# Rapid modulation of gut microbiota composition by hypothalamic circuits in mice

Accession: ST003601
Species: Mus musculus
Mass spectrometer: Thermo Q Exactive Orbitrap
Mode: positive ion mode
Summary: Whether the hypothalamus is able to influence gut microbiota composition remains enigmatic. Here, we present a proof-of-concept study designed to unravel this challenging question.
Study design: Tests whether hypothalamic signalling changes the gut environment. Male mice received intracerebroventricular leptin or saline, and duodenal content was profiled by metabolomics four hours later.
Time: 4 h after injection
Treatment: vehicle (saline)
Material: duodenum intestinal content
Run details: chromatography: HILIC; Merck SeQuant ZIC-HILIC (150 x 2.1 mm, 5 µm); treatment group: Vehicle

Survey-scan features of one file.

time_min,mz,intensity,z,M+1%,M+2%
19.74,148.9934,3.0e5,-,-,-
19.74,277.9217,4.6e4,-,-,-
19.79,131.1291,1.3e6,-,-,-
19.79,218.1861,3.5e4,-,-,-
19.84,137.0458,1.3e6,-,-,-
19.84,72.0809,4.1e5,-,-,-
19.84,96.9218,3.6e4,-,-,-
19.95,112.0911,1.6e5,-,-,-
20.01,113.0840,2.2e5,-,-,-
20.01,134.0689,1.5e5,-,-,-
20.01,136.0870,1.5e5,-,-,-
20.06,76.0394,1.0e6,-,-,-
20.06,165.9254,9.6e4,-,-,-
20.06,267.1716,3.6e4,-,-,-
20.06,147.9837,3.5e4,-,-,-
20.11,103.1230,1.0e6,1,6,-
20.11,79.9898,5.8e5,-,-,-
20.27,213.1233,4.0e4,-,-,-
20.33,88.0757,9.8e5,-,-,-
20.33,181.9882,2.5e5,-,-,-
20.33,196.0040,7.1e4,-,-,-
20.38,159.1492,2.8e5,-,-,-
20.38,174.1600,7.0e4,-,-,-
20.38,147.1492,5.3e4,-,-,-
20.43,142.0975,2.1e5,-,-,-
20.49,118.0663,1.3e5,-,-,-
20.49,207.9893,6.5e4,-,-,-
20.49,203.0087,4.6e4,-,-,-
20.54,181.0284,6.3e5,1,7,-
20.54,193.9737,2.8e5,-,-,-
20.54,184.0029,2.5e5,-,-,-
20.54,129.1385,1.9e5,-,-,-
20.54,227.0338,1.1e5,-,-,-
20.54,296.9704,8.1e4,-,-,-
20.54,241.9614,5.7e4,-,-,-
20.54,213.0182,5.1e4,-,-,-
20.54,313.9604,5.0e4,-,-,-
20.54,255.9438,3.5e4,-,-,-
20.59,208.0393,4.4e5,1,8,-
20.59,225.0294,3.5e5,1,8,-
20.59,125.9859,2.5e5,-,-,-
20.59,102.0339,1.5e5,-,-,-
20.59,75.0998,1.3e5,-,-,-
20.59,122.5471,9.9e4,-,-,-
20.59,210.9637,8.8e4,-,-,-
20.59,186.0073,7.4e4,-,-,-
20.59,171.0056,7.0e4,-,-,-
20.59,220.9345,6.2e4,-,-,-
20.59,140.0015,6.1e4,-,-,-
20.59,251.9900,4.7e4,-,-,-
20.65,83.0808,1.3e5,-,-,-
20.65,186.0186,1.1e5,-,-,-
20.65,268.9803,1.0e5,-,-,-
20.65,139.0179,6.8e4,-,-,-
20.65,312.9427,5.9e4,-,-,-
20.65,114.0750,4.1e4,-,-,-
20.65,329.9327,3.8e4,-,-,-
20.65,244.0351,3.7e4,-,-,-
20.65,237.9245,3.7e4,-,-,-
20.70,183.9448,4.0e4,-,-,-
20.76,104.0706,9.1e5,-,-,-
20.76,222.0549,3.6e4,-,-,-
20.81,100.0757,1.6e6,-,-,-
20.81,155.0927,2.0e5,-,-,-
20.91,130.0863,1.6e6,-,-,-
20.91,150.0583,1.3e6,-,-,-
20.91,76.0394,1.3e6,-,-,-
20.91,133.0317,1.3e5,-,-,-
20.91,121.0841,5.6e4,-,-,-
20.91,647.7151,4.6e4,3,85,-
20.91,129.1047,4.3e4,-,-,-
20.97,83.0577,3.5e5,-,-,-
20.97,355.2835,3.6e4,-,-,-
21.02,114.0729,5.2e4,-,-,-
21.08,647.3808,4.8e4,-,-,-
21.13,662.5715,5.2e4,-,-,-
21.18,96.0444,1.5e5,-,-,-
21.18,114.0998,8.5e4,-,-,-
21.24,114.0736,4.9e4,-,-,-
21.29,144.9821,1.2e6,-,-,-
21.34,125.1073,7.5e4,-,-,-
21.34,635.5433,5.5e4,-,-,-
21.45,130.1590,1.0e6,-,-,-
21.45,123.0553,8.4e5,-,-,-
21.56,89.1073,1.4e6,-,-,-
21.56,79.9898,6.1e5,-,-,-
21.61,611.5431,4.2e4,-,-,-
21.61,134.0634,3.9e4,-,-,-
21.66,105.0740,4.1e4,-,-,-
21.72,111.0893,2.5e5,-,-,-
21.72,174.0848,1.2e5,-,-,-
21.72,90.1043,1.0e5,-,-,-
21.72,189.0320,8.2e4,-,-,-
21.72,202.1661,6.5e4,-,-,-
21.72,257.0191,5.2e4,-,-,-
21.82,376.3414,4.1e4,-,-,-
21.82,310.3100,3.7e4,-,-,-
21.82,152.0585,3.6e4,-,-,-
21.88,115.0695,1.6e6,-,-,-
21.88,137.0458,1.5e6,-,-,-
21.88,150.0583,9.3e5,-,-,-
21.88,79.9898,5.4e5,-,-,-
21.88,114.0622,2.5e5,-,-,-
21.88,168.1230,1.6e5,-,-,-
21.88,158.9640,9.6e4,-,-,-
21.88,282.2788,6.4e4,-,-,-
21.88,348.3104,6.1e4,-,-,-
21.88,636.5546,5.0e4,-,-,-
21.88,396.3104,5.0e4,-,-,-
21.98,114.0628,3.1e5,-,-,-
21.98,118.0662,1.7e5,-,-,-
21.98,149.0743,4.2e4,-,-,-
21.98,121.0761,3.9e4,-,-,-
21.98,170.1175,3.6e4,-,-,-
22.04,90.9766,1.5e5,-,-,-
22.04,172.1331,4.0e4,-,-,-
22.09,155.0751,4.4e4,-,-,-
22.20,150.0583,7.6e5,-,-,-
22.20,114.0989,8.0e4,-,-,-
22.25,61.0287,3.0e5,-,-,-
22.25,154.0723,4.7e4,-,-,-
22.36,174.1349,2.0e5,-,-,-
22.36,69.0449,1.5e5,-,-,-
22.41,155.9739,3.5e4,-,-,-
22.46,83.0629,3.3e5,-,-,-
22.46,114.0340,7.1e4,-,-,-
22.46,161.1284,5.3e4,-,-,-
22.52,104.0706,9.7e5,-,-,-
22.52,83.0404,1.4e5,-,-,-
22.52,83.0812,8.8e4,-,-,-
22.52,140.1069,4.2e4,-,-,-
22.57,230.9148,4.3e4,-,-,-
22.62,238.0991,6.2e4,-,-,-
22.62,154.9901,6.1e4,-,-,-
22.68,182.9851,1.2e6,-,-,-
22.68,88.0757,9.6e5,-,-,-
22.68,79.9898,5.3e5,-,-,-
22.68,197.0008,4.6e5,-,-,-
22.68,209.9459,1.6e5,-,-,-
22.68,201.9909,1.1e5,-,-,-
22.68,138.9953,8.1e4,-,-,-
22.68,135.0028,7.3e4,-,-,-
22.68,218.9810,4.2e4,-,-,-
22.68,223.9616,3.9e4,-,-,-
22.73,116.0706,1.6e6,-,-,-
22.73,174.9533,3.7e4,-,-,-
22.89,83.0578,3.1e5,-,-,-
22.89,226.9361,5.5e4,-,-,-
22.95,116.0706,1.7e6,-,-,-
23.16,277.9217,6.4e4,-,-,-
23.16,81.0253,4.2e4,-,-,-
23.16,293.8956,3.5e4,-,-,-
23.21,81.0425,8.3e4,-,-,-
23.37,141.1134,4.7e5,-,-,-
23.37,192.9444,2.7e5,-,-,-
23.37,142.9480,5.5e4,-,-,-
23.37,250.9028,5.5e4,-,-,-
23.43,114.0336,6.8e4,-,-,-
23.43,77.0364,4.2e4,-,-,-
23.43,142.9386,4.1e4,-,-,-
23.48,144.9821,1.3e6,-,-,-
23.48,104.0706,8.4e5,-,-,-
23.48,150.0583,6.9e5,-,-,-
23.48,79.9898,5.4e5,-,-,-
23.48,634.5404,1.1e5,-,-,-
23.48,208.9183,8.7e4,-,-,-
23.48,638.5716,7.5e4,-,-,-
23.48,175.9542,7.3e4,-,-,-
23.53,114.0996,6.0e4,-,-,-
23.64,79.9898,6.1e5,-,-,-
23.69,83.0628,3.1e5,-,-,-
23.69,226.0119,2.2e5,-,-,-
23.69,200.9966,1.1e5,-,-,-
23.69,228.0074,9.5e4,-,-,-
23.69,243.0020,9.0e4,-,-,-
23.69,111.0202,4.5e4,-,-,-
23.69,143.9585,3.8e4,-,-,-
23.75,184.9855,7.7e5,1,5,34
23.75,199.0011,3.0e5,-,-,-
23.75,139.9878,2.6e5,-,-,-
23.75,201.9756,1.9e5,-,-,-
23.75,181.0144,1.1e5,-,-,-
23.75,141.9833,9.9e4,-,-,-
23.75,215.9838,5.7e4,-,-,-
23.75,183.0099,5.7e4,-,-,-
23.75,75.0917,5.4e4,-,-,-
23.75,211.9463,4.8e4,-,-,-
23.75,217.9792,4.0e4,-,-,-
23.80,203.9711,8.6e4,-,-,-
23.80,244.9974,3.5e4,-,-,-
24.02,79.9897,4.3e5,-,-,-
24.07,61.0287,2.0e5,-,-,-
24.13,83.0406,1.1e5,-,-,-
24.23,144.9821,1.3e6,-,-,-
24.23,88.0757,9.5e5,1,6,-
24.23,132.0767,2.6e5,-,-,-
24.29,137.0458,1.7e6,-,-,-
24.29,130.1590,9.2e5,-,-,-
24.29,150.0583,7.5e5,-,-,-
24.29,141.1134,4.7e5,-,-,-
24.29,118.0662,8.0e4,-,-,-
24.29,426.3210,7.1e4,-,-,-
24.29,278.6943,4.6e4,-,-,-
24.29,424.3052,3.7e4,-,-,-
24.34,128.1070,1.2e5,-,-,-
24.34,95.0634,3.6e4,-,-,-
24.66,116.0706,1.7e6,-,-,-
24.66,150.0583,6.4e5,-,-,-
24.66,121.0841,4.2e4,-,-,-
24.66,124.0393,3.7e4,-,-,-
24.72,79.9898,5.2e5,-,-,-
24.72,83.0579,3.7e5,-,-,-
24.72,225.2072,9.1e4,-,-,-
24.72,114.0336,6.2e4,-,-,-
24.72,81.0254,4.2e4,-,-,-
24.77,115.0695,1.1e6,-,-,-
24.77,88.0757,8.7e5,-,-,-
24.77,130.1590,8.7e5,-,-,-
24.77,76.0394,7.9e5,-,-,-
24.77,269.1071,7.7e4,-,-,-
24.82,74.0601,9.8e5,-,-,-
24.82,118.0661,7.2e4,-,-,-
24.99,130.1590,7.9e5,-,-,-
24.99,83.0811,1.3e5,-,-,-
24.99,141.9582,7.0e4,-,-,-
24.99,295.2265,4.2e4,-,-,-
25.04,79.9898,5.2e5,-,-,-
25.04,224.0115,1.5e5,-,-,-
25.04,195.9934,5.1e4,-,-,-
25.25,74.0965,1.7e6,-,-,-
25.25,144.9821,1.6e6,-,-,-
25.25,130.1590,8.2e5,-,-,-
25.25,88.0757,7.5e5,-,-,-
25.25,114.0628,1.1e5,-,-,-
25.47,218.9810,4.5e4,-,-,-
25.47,90.0942,3.6e4,-,-,-
25.68,144.9822,1.3e6,-,-,-
25.68,81.0258,4.9e4,-,-,-
25.73,137.0458,1.1e6,-,-,-
25.73,257.9337,3.9e4,-,-,-
25.79,74.0965,1.7e6,-,-,-
25.84,83.0806,1.4e5,-,-,-
25.89,116.0706,1.5e6,-,-,-
25.89,108.0575,1.2e5,-,-,-
25.89,95.0632,4.5e4,-,-,-
25.95,115.0695,7.7e5,-,-,-
25.95,61.0399,3.4e5,-,-,-
25.95,192.9444,3.4e5,-,-,-
25.95,520.5087,3.0e5,-,-,-
25.95,101.0790,1.7e5,-,-,-
25.95,277.9217,8.1e4,-,-,-
26.16,83.0578,3.8e5,-,-,-
26.22,116.0706,1.7e6,-,-,-
26.22,74.0965,1.3e6,-,-,-
26.22,137.0458,1.3e6,-,-,-
26.22,104.0706,1.3e6,-,-,-
26.22,114.0718,4.9e4,-,-,-
26.22,190.1073,3.7e4,-,-,-
26.43,250.9027,7.6e4,-,-,-
26.43,267.9625,4.4e4,-,-,-
26.43,266.8766,3.7e4,-,-,-
26.48,144.9821,1.7e6,-,-,-
26.48,102.0913,5.8e5,-,-,-
26.48,74.0601,5.7e5,-,-,-
26.48,79.9898,4.9e5,-,-,-
26.48,199.9752,2.6e5,-,-,-
26.48,241.0016,1.4e5,-,-,-
26.48,114.0620,1.1e5,-,-,-
26.48,211.9519,4.5e4,-,-,-
26.54,76.0394,5.3e5,-,-,-
26.54,88.0393,3.3e5,-,-,-
26.54,240.9435,5.6e4,-,-,-
26.54,90.0942,3.8e4,-,-,-
26.59,231.1702,3.9e4,-,-,-
26.64,208.9183,1.5e5,-,-,-
26.64,183.9888,7.7e4,-,-,-
26.64,199.9172,4.3e4,-,-,-
26.70,107.9668,1.4e6,-,-,-
26.70,167.9224,6.3e4,-,-,-
26.70,293.8956,5.6e4,-,-,-
26.70,95.0634,5.4e4,-,-,-
26.70,224.8922,3.5e4,-,-,-
26.86,79.9898,4.1e5,-,-,-
26.86,124.1001,3.8e5,-,-,-
26.91,88.0757,5.0e5,-,-,-
26.91,82.0527,7.6e4,-,-,-
27.02,107.9668,1.5e6,-,-,-
27.02,114.0721,4.1e4,-,-,-
27.07,88.0393,3.6e5,-,-,-
27.07,181.8993,6.9e4,-,-,-
27.23,125.9388,3.9e4,-,-,-
27.28,116.0706,1.6e6,-,-,-
27.28,74.0965,1.1e6,-,-,-
27.28,148.9934,6.9e5,-,-,-
27.28,130.1590,6.8e5,-,-,-
27.28,88.0757,5.0e5,-,-,-
27.28,79.9898,4.9e5,-,-,-
27.28,60.0811,3.3e5,-,-,-
27.28,165.9254,1.7e5,-,-,-
27.28,114.0704,1.0e5,-,-,-
27.28,180.9897,9.0e4,-,-,-
27.28,247.8468,6.2e4,-,-,-
27.28,95.0635,5.9e4,-,-,-
27.28,189.8883,5.1e4,-,-,-
27.28,208.1192,3.6e4,-,-,-
27.34,137.0458,1.2e6,-,-,-
27.34,104.0706,9.6e5,1,4,-
27.34,76.0394,6.6e5,-,-,-
27.34,115.0695,6.5e5,-,-,-
27.34,425.3370,6.6e4,-,-,-
27.34,164.9673,4.3e4,-,-,-
27.39,223.8839,3.6e4,-,-,-
27.45,74.0601,6.4e5,-,-,-
27.45,191.9621,4.8e4,-,-,-
27.50,137.0459,7.7e5,-,-,-
27.55,108.0682,5.4e5,-,-,-
27.55,96.0574,7.8e4,-,-,-
27.55,95.0572,5.9e4,-,-,-
27.61,83.0630,6.1e5,-,-,-
27.61,191.8853,3.6e4,-,-,-
27.66,132.0767,2.6e5,-,-,-
27.66,758.5687,1.2e5,-,-,-
27.66,786.5994,6.7e4,-,-,-
27.71,74.0965,9.9e5,-,-,-
27.71,76.0394,5.2e5,-,-,-
27.77,60.0447,4.6e5,-,-,-
27.77,114.0629,8.8e4,-,-,-
27.82,108.0682,6.0e5,-,-,-
27.82,83.0809,2.4e5,-,-,-
27.82,205.8623,3.6e4,-,-,-
27.87,84.0443,8.5e4,-,-,-
28.04,116.0706,1.6e6,-,-,-
28.04,137.0458,9.5e5,-,-,-
28.04,82.0481,8.8e5,1,10,-
28.04,79.9898,4.1e5,-,-,-
28.04,60.0811,3.8e5,-,-,-
28.04,83.0804,3.2e5,-,-,-
28.04,213.9828,2.8e5,-,-,-
28.04,66.0340,2.5e5,-,-,-
28.04,83.0395,2.1e5,-,-,-
28.04,230.9148,2.1e5,-,-,-
28.04,232.9115,1.2e5,-,-,-
28.04,215.9794,1.1e5,-,-,-
28.04,502.4979,7.0e4,-,-,-
28.04,249.8438,5.6e4,-,-,-
28.04,141.0481,4.5e4,-,-,-
28.04,114.0987,3.6e4,-,-,-
28.09,107.9668,1.2e6,-,-,-
28.09,81.0473,1.5e5,-,-,-
28.09,114.0704,9.5e4,-,-,-
28.09,95.0633,5.9e4,-,-,-
28.25,82.0481,7.9e5,-,-,-
28.25,108.0682,6.0e5,-,-,-
28.25,67.0418,4.4e5,1,7,-
28.25,83.0809,2.6e5,-,-,-
28.25,84.0442,1.1e5,-,-,-
28.25,326.3050,5.2e4,-,-,-
28.30,130.0863,1.7e6,-,-,-
28.30,74.0965,9.2e5,-,-,-
28.30,102.0913,9.0e5,-,-,-
28.30,172.9563,2.4e5,-,-,-
28.30,174.9533,8.2e4,-,-,-
28.30,81.0252,6.8e4,-,-,-
28.30,154.0611,5.5e4,-,-,-
28.35,82.0527,9.1e4,-,-,-
28.41,96.0637,4.8e5,-,-,-
28.41,76.0394,4.3e5,-,-,-
28.41,74.0601,3.9e5,-,-,-
28.41,60.0811,3.6e5,-,-,-
28.41,66.0340,2.3e5,-,-,-
28.41,110.0201,2.2e5,-,-,-
28.46,82.0481,8.1e5,-,-,-
28.46,83.0578,7.0e5,-,-,-
28.46,60.0447,6.8e5,1,4,-
28.46,62.0603,2.8e5,-,-,-
28.46,369.2630,4.1e4,-,-,-
28.46,214.1185,3.8e4,-,-,-
28.57,84.0442,1.3e5,-,-,-
28.62,104.0706,6.4e5,-,-,-
28.62,83.0806,2.8e5,-,-,-
28.62,83.0396,2.8e5,-,-,-
28.67,116.0706,1.6e6,-,-,-
28.67,74.0965,9.5e5,-,-,-
28.73,66.0340,2.2e5,-,-,-
28.73,84.0599,3.7e4,-,-,-
28.83,337.2731,3.7e4,-,-,-
28.83,392.3152,3.5e4,-,-,-
28.88,116.0706,1.6e6,-,-,-
28.88,105.0423,1.5e6,-,-,-
28.88,102.0913,1.1e6,-,-,-
28.88,72.0809,7.4e5,-,-,-
28.88,60.0811,3.4e5,1,9,-
28.88,184.9330,2.3e5,-,-,-
28.88,186.9299,1.6e5,-,-,-
28.88,369.3512,8.3e4,-,-,-
28.88,114.0621,8.1e4,-,-,-
28.88,355.2837,6.5e4,-,-,-
28.88,81.0648,4.7e4,-,-,-
28.88,185.0920,4.7e4,-,-,-
28.94,82.0481,8.4e5,-,-,-
